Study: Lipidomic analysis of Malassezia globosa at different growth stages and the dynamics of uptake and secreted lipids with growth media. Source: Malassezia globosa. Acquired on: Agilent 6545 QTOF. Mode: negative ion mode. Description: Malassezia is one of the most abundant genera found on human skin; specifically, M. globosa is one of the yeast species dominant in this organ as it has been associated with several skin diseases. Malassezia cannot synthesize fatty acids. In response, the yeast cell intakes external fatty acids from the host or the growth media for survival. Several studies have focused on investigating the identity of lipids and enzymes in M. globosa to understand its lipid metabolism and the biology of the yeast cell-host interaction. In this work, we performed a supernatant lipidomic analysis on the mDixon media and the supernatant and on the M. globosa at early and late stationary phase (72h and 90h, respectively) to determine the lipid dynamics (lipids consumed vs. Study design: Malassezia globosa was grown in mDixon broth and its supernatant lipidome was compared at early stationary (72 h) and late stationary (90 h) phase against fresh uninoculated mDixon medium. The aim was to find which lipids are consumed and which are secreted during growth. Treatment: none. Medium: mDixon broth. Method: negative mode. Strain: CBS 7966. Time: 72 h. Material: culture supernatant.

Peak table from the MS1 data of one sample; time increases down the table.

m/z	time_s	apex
107.025	7	1.5e3
203.017	9	1.4e3
202.019	10	1.3e3
134.877	14	1.2e3
149.004	15	9.5e2
223.020	17	9.7e2
179.014	19	1.2e3
222.023	21	1.1e3
109.041	21	1.8e3
222.025	21	9.4e2
202.019	23	1.5e3
176.020	23	1.2e3
166.907	25	1.1e3
246.026	26	9.6e2
134.877	26	1.0e3
220.027	30	1.2e3
160.009	31	9.7e2
119.025	32	1.4e3
284.269	32	9.3e2
173.829	33	1.0e3
219.030	35	1.1e3
168.836	36	2.0e3
221.024	36	1.2e3
174.956	36	1.0e3
157.015	37	1.0e3
203.018	37	1.0e3
218.932	39	1.4e3
180.973	39	1.2e3
1145.620	40	1.4e3
116.025	40	1.7e3
216.935	40	1.3e3
1189.643	40	1.7e3
1485.829	40	1.3e3
1397.776	41	2.3e3
1001.540	41	1.8e3
157.871	41	1.6e3
1101.593	41	1.5e3
1057.565	41	1.2e3
669.898	41	1.1e3
1277.697	41	1.0e3
